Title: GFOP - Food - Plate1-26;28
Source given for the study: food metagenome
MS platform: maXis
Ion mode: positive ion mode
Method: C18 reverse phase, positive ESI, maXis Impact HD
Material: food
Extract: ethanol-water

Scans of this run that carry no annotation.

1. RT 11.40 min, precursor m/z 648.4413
389.2484=3
447.2975=3
554.3740=2
648.4410=100

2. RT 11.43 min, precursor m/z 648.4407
186.1258=2
447.2961=3
648.4406=100

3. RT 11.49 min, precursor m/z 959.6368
87.0438=3
99.0784=3
186.1232=3
200.1236=3
475.2789=3
533.3311=4
591.3681=4
597.4940=3
649.4177=3
707.4611=4
765.4968=4
823.5397=2
898.6817=3
957.1604=3
957.6814=3
959.6393=100

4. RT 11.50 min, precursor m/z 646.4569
389.2456=84
394.2434=81
632.4240=100
632.7506=97

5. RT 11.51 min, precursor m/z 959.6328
87.0439=2
200.1178=3
475.2937=3
533.3329=2
649.4184=3
707.4473=2
708.4872=3
765.5248=3
823.5384=4
957.1478=3
957.6470=3
959.6382=100

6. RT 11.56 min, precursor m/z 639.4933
639.4117=9
639.4961=100

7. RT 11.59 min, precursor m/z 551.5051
550.5700=8
550.6288=100
551.3556=13
551.5029=25
551.5699=4
551.6297=37

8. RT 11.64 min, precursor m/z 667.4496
380.2418=4
409.2644=5
417.2523=4
447.2919=4
467.3142=5
651.7648=5
667.4479=100

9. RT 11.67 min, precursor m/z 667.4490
380.2461=2
389.2553=2
417.2432=2
423.2695=2
438.2902=2
481.3091=2
496.8483=2
505.3412=2
510.8349=2
533.3290=2
621.4194=3
651.4245=3
651.7764=3
667.4485=100

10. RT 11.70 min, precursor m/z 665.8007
115.9629=36
157.1060=40
409.2686=43
417.2499=39
423.2642=39
438.2832=37
447.2943=100
496.3243=40
505.3371=59
651.4332=62
651.7190=39
651.7704=47
652.1082=66
663.4481=39

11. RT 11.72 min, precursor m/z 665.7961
351.7291=50
380.2453=57
380.7496=65
389.2502=65
409.2707=62
409.7697=53
417.2441=48
438.2892=68
447.2990=85
452.2842=54
458.3056=55
467.8214=58
496.3435=79
496.8320=75
533.3271=57
596.9003=50
649.4172=53
651.4346=51
651.7709=100
663.4625=69

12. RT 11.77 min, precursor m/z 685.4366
685.4360=100
